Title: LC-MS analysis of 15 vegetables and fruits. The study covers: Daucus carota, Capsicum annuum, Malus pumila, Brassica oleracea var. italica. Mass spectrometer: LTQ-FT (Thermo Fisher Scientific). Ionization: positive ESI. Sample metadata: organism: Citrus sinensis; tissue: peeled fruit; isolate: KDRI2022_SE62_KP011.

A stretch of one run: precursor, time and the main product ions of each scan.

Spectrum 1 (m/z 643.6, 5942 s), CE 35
225.3, 103 | 252.3, 51 | 308.2, 55 | 309.2, 49 | 310.9, 59 | 331.4, 62 | 335.4, 323 | 336.3, 358 | 337.4, 266 | 355.2, 59 | 363.5, 51 | 375.4, 44 | 393.0, 45 | 411.4, 49 | 419.3, 102 | 429.4, 64 | 435.2, 53 | 456.5, 76 | 459.2, 108 | 494.1, 49 | 523.2, 562 | 591.3, 54 | 595.3, 68 | 600.8, 57 | 609.3, 76 | 613.2, 60 | 626.4, 510 | 627.4, 999

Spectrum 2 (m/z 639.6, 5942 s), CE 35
190.9, 67 | 247.4, 61 | 249.3, 55 | 265.3, 69 | 282.2, 999 | 333.4, 304 | 369.2, 126 | 370.4, 76 | 371.3, 149 | 372.5, 122 | 373.5, 59 | 387.4, 54 | 388.5, 91 | 389.3, 609 | 390.3, 401 | 391.3, 63 | 406.8, 312 | 407.9, 196 | 573.5, 105 | 576.4, 62 | 594.6, 958 | 605.4, 63 | 608.8, 92 | 611.5, 203 | 612.4, 186 | 621.6, 754 | 622.5, 572 | 623.5, 62

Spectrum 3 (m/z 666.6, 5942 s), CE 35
249.0, 124 | 311.6, 141 | 312.3, 106 | 339.3, 183 | 388.9, 196 | 416.5, 215 | 426.2, 112 | 452.3, 110 | 461.4, 131 | 475.5, 104 | 488.0, 253 | 510.8, 137 | 575.8, 220 | 582.1, 157 | 594.9, 143 | 596.9, 157 | 600.7, 115 | 605.6, 172 | 609.4, 237 | 615.3, 159 | 619.6, 117 | 622.3, 382 | 626.7, 119 | 631.3, 134 | 632.7, 314 | 633.5, 121 | 650.3, 999 | 651.5, 327

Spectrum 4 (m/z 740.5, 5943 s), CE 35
597.7, 52 | 598.7, 320 | 599.6, 999 | 721.8, 24 | 722.7, 52

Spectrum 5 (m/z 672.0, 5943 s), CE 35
265.4, 149 | 269.2, 162 | 337.3, 165 | 339.3, 175 | 419.2, 148 | 421.3, 120 | 443.1, 112 | 444.8, 115 | 463.3, 157 | 467.5, 120 | 474.4, 159 | 512.3, 119 | 518.8, 136 | 541.1, 148 | 546.8, 163 | 557.5, 126 | 559.5, 121 | 567.2, 291 | 583.3, 118 | 597.4, 181 | 613.4, 452 | 625.6, 230 | 626.5, 193 | 635.7, 189 | 637.4, 110 | 653.4, 999 | 654.3, 258 | 655.0, 243

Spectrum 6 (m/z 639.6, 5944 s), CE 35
205.0, 54 | 247.3, 95 | 282.3, 640 | 305.4, 86 | 333.4, 347 | 335.5, 77 | 369.2, 89 | 371.2, 190 | 372.3, 74 | 373.5, 52 | 387.1, 61 | 388.2, 49 | 389.3, 433 | 390.4, 535 | 406.0, 65 | 406.9, 298 | 408.0, 286 | 431.2, 58 | 580.2, 50 | 591.5, 52 | 594.7, 999 | 595.3, 51 | 605.5, 63 | 611.4, 111 | 612.4, 164 | 621.5, 491 | 622.5, 990 | 623.5, 71

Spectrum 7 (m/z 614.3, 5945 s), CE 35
180.1, 42 | 204.9, 35 | 217.0, 31 | 244.3, 72 | 271.2, 47 | 283.3, 28 | 307.4, 182 | 315.2, 39 | 333.6, 34 | 352.5, 32 | 355.1, 37 | 375.6, 40 | 397.3, 55 | 407.3, 27 | 415.4, 168 | 447.5, 37 | 479.3, 57 | 521.2, 29 | 526.2, 31 | 550.4, 53 | 552.3, 32 | 561.6, 33 | 572.9, 41 | 582.6, 37 | 583.4, 96 | 595.4, 110 | 596.6, 322 | 597.3, 999

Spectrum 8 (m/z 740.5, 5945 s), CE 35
593.4, 21 | 598.4, 355 | 599.5, 999 | 722.3, 29

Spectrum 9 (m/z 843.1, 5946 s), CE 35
335.6, 331 | 341.4, 322 | 455.2, 224 | 464.2, 434 | 506.2, 371 | 512.7, 195 | 519.9, 302 | 527.2, 257 | 539.2, 330 | 543.0, 217 | 563.2, 286 | 604.9, 202 | 653.5, 273 | 663.3, 506 | 669.7, 349 | 701.4, 504 | 725.5, 251 | 729.5, 232 | 755.2, 361 | 759.4, 323 | 761.4, 193 | 771.0, 224 | 779.4, 392 | 780.9, 999 | 781.9, 412 | 785.7, 570 | 808.5, 445 | 824.9, 978

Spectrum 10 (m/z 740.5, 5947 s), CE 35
597.9, 77 | 598.7, 378 | 599.5, 999 | 721.7, 34

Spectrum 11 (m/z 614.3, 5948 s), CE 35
221.1, 86 | 264.9, 39 | 271.1, 138 | 307.3, 238 | 308.5, 52 | 309.5, 51 | 315.0, 44 | 323.0, 44 | 333.4, 67 | 352.3, 53 | 361.4, 39 | 366.7, 45 | 375.0, 121 | 390.2, 41 | 415.3, 188 | 423.9, 38 | 479.0, 65 | 524.4, 54 | 539.4, 67 | 551.6, 40 | 553.7, 51 | 568.8, 60 | 572.7, 52 | 583.4, 144 | 595.4, 178 | 596.3, 320 | 597.4, 999 | 614.3, 92

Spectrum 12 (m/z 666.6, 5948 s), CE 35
247.3, 157 | 306.4, 64 | 310.7, 271 | 311.4, 103 | 334.4, 65 | 363.2, 97 | 371.3, 80 | 389.5, 95 | 401.3, 69 | 419.5, 99 | 429.1, 196 | 453.2, 112 | 461.3, 96 | 470.4, 72 | 475.2, 128 | 495.5, 101 | 580.1, 97 | 601.3, 269 | 605.5, 171 | 615.7, 137 | 619.5, 213 | 622.6, 340 | 623.6, 82 | 630.2, 96 | 633.2, 156 | 637.2, 90 | 650.4, 999 | 651.2, 243

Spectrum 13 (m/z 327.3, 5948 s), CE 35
130.0, 22 | 142.0, 30 | 213.4, 34 | 214.2, 39 | 227.2, 25 | 228.1, 41 | 249.1, 31 | 250.3, 109 | 282.2, 891 | 292.3, 40 | 297.2, 35 | 300.2, 30 | 310.3, 999

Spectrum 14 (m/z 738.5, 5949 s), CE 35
597.4, 999 | 702.5, 27 | 719.5, 46 | 720.5, 35

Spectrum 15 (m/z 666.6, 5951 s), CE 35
210.8, 113 | 228.9, 156 | 237.2, 133 | 311.3, 244 | 322.9, 187 | 329.5, 140 | 363.2, 102 | 378.1, 80 | 395.5, 80 | 434.5, 84 | 481.2, 86 | 499.1, 140 | 534.5, 246 | 540.9, 107 | 544.1, 82 | 564.5, 210 | 576.7, 91 | 585.5, 94 | 594.9, 81 | 606.5, 114 | 610.6, 376 | 617.5, 210 | 630.4, 264 | 635.5, 92 | 648.2, 999 | 648.8, 291 | 649.7, 166 | 650.8, 83

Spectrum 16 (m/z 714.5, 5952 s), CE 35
573.5, 999 | 696.7, 46 | 697.6, 23

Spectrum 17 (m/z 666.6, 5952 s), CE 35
235.2, 180 | 310.6, 325 | 359.2, 247 | 368.4, 135 | 372.2, 133 | 386.5, 200 | 398.5, 131 | 409.5, 204 | 437.3, 360 | 470.5, 254 | 481.1, 255 | 510.3, 155 | 564.4, 222 | 572.6, 239 | 574.1, 148 | 578.2, 187 | 580.1, 183 | 601.0, 212 | 605.0, 216 | 610.8, 167 | 615.2, 211 | 619.5, 183 | 623.1, 137 | 632.4, 228 | 633.2, 423 | 640.1, 137 | 650.5, 999 | 651.4, 424

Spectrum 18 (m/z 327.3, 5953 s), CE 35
228.2, 33 | 250.2, 55 | 282.3, 999 | 310.2, 663

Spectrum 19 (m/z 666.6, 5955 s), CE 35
198.2, 85 | 237.0, 75 | 311.1, 91 | 345.4, 81 | 353.4, 114 | 385.4, 99 | 389.2, 108 | 403.3, 122 | 407.0, 129 | 413.2, 81 | 416.9, 80 | 419.4, 79 | 439.6, 89 | 453.3, 80 | 487.3, 72 | 519.2, 95 | 524.3, 79 | 545.5, 120 | 580.4, 84 | 593.2, 116 | 603.4, 87 | 605.5, 79 | 607.3, 144 | 609.6, 87 | 621.5, 90 | 633.2, 78 | 649.5, 999 | 650.4, 110

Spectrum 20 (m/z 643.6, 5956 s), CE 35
230.3, 39 | 261.1, 39 | 283.3, 56 | 308.7, 53 | 311.3, 46 | 335.4, 999 | 336.4, 382 | 371.9, 96 | 390.8, 55 | 411.4, 51 | 435.5, 39 | 461.2, 53 | 481.2, 40 | 485.4, 54 | 495.1, 47 | 497.0, 40 | 533.9, 48 | 544.3, 39 | 555.4, 65 | 561.1, 62 | 569.2, 43 | 597.6, 106 | 599.8, 41 | 602.6, 45 | 607.6, 43 | 609.2, 43 | 625.4, 348 | 626.4, 81

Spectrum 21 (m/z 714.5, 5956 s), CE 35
573.5, 999 | 695.8, 45 | 697.6, 31

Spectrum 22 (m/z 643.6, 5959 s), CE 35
253.4, 80 | 281.9, 49 | 283.4, 61 | 308.4, 116 | 335.4, 999 | 336.5, 426 | 337.7, 44 | 391.3, 51 | 409.5, 64 | 410.8, 110 | 421.8, 50 | 433.7, 70 | 435.4, 65 | 446.5, 36 | 455.3, 58 | 483.5, 43 | 569.4, 61 | 585.6, 73 | 596.9, 40 | 597.5, 219 | 601.6, 56 | 607.4, 152 | 608.8, 120 | 611.4, 45 | 612.3, 42 | 613.6, 66 | 625.4, 390 | 626.4, 201

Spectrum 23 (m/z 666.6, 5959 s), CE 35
193.3, 118 | 265.3, 100 | 291.2, 117 | 311.6, 87 | 336.9, 124 | 355.3, 78 | 379.4, 122 | 394.8, 88 | 406.6, 102 | 437.4, 116 | 461.0, 76 | 463.2, 157 | 487.4, 103 | 517.3, 115 | 565.5, 79 | 593.4, 150 | 597.3, 179 | 605.5, 127 | 607.3, 91 | 609.3, 153 | 618.8, 192 | 621.4, 224 | 625.7, 101 | 631.3, 206 | 635.4, 144 | 639.7, 114 | 649.5, 999 | 650.5, 151

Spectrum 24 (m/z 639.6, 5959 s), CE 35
187.0, 51 | 201.0, 32 | 218.9, 35 | 249.2, 62 | 283.3, 54 | 285.4, 42 | 287.2, 39 | 313.2, 36 | 342.0, 35 | 369.3, 102 | 371.2, 210 | 373.3, 49 | 387.1, 98 | 389.2, 914 | 406.3, 102 | 407.1, 277 | 410.8, 32 | 435.3, 35 | 487.5, 33 | 509.3, 52 | 551.3, 89 | 563.2, 41 | 565.2, 59 | 593.4, 64 | 603.4, 61 | 611.6, 308 | 621.4, 999 | 639.3, 48

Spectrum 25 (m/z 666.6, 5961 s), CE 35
207.2, 193 | 294.1, 203 | 306.3, 221 | 337.3, 444 | 351.2, 169 | 356.5, 248 | 379.3, 172 | 389.3, 647 | 391.8, 295 | 415.3, 356 | 417.3, 207 | 419.6, 202 | 435.3, 572 | 519.3, 185 | 535.3, 387 | 549.2, 180 | 551.4, 200 | 593.3, 211 | 607.6, 258 | 611.4, 293 | 613.8, 271 | 621.8, 241 | 623.6, 391 | 625.1, 242 | 631.4, 563 | 649.1, 967 | 649.8, 999 | 651.5, 240

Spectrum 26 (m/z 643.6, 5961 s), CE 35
283.3, 32 | 284.3, 33 | 307.2, 34 | 308.5, 102 | 309.4, 52 | 313.3, 42 | 318.9, 46 | 333.3, 34 | 335.3, 999 | 336.5, 252 | 337.4, 32 | 371.2, 43 | 372.1, 38 | 385.3, 40 | 439.4, 42 | 441.2, 43 | 483.2, 35 | 484.7, 32 | 541.5, 52 | 565.0, 31 | 577.2, 38 | 592.5, 38 | 597.5, 135 | 598.7, 31 | 608.0, 76 | 624.4, 47 | 625.6, 243 | 626.4, 58

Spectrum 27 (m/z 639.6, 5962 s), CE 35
187.0, 41 | 201.0, 45 | 203.1, 39 | 249.5, 85 | 281.1, 38 | 311.3, 64 | 369.3, 186 | 371.3, 334 | 387.3, 47 | 389.4, 999 | 390.8, 41 | 405.1, 56 | 406.6, 352 | 407.3, 160 | 471.3, 66 | 503.2, 51 | 507.6, 40 | 551.5, 74 | 563.1, 73 | 579.3, 93 | 583.5, 42 | 603.5, 50 | 605.8, 57 | 607.4, 42 | 611.5, 374 | 620.9, 85 | 621.5, 981 | 622.4, 46

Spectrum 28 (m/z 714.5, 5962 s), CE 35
573.5, 999 | 695.5, 34 | 696.6, 32

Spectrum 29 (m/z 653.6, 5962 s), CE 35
187.1, 56 | 201.0, 102 | 215.1, 130 | 265.3, 60 | 285.5, 60 | 299.1, 68 | 313.3, 96 | 319.3, 65 | 333.1, 74 | 341.3, 62 | 349.6, 59 | 355.2, 71 | 369.3, 114 | 371.2, 156 | 373.1, 99 | 383.3, 698 | 385.0, 85 | 389.2, 210 | 401.3, 181 | 403.2, 59 | 407.1, 78 | 439.2, 65 | 443.4, 62 | 445.4, 56 | 599.6, 58 | 611.7, 59 | 635.5, 999 | 636.3, 101

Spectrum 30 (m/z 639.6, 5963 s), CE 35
187.1, 29 | 189.1, 27 | 203.2, 24 | 239.2, 25 | 249.1, 83 | 319.5, 28 | 325.2, 26 | 333.3, 29 | 369.3, 177 | 371.2, 144 | 373.3, 47 | 385.5, 25 | 387.1, 116 | 388.6, 102 | 389.4, 723 | 395.4, 33 | 406.3, 35 | 407.0, 300 | 417.3, 24 | 425.5, 54 | 433.2, 25 | 453.5, 29 | 487.5, 32 | 493.3, 25 | 549.5, 39 | 592.7, 31 | 611.6, 269 | 621.4, 999
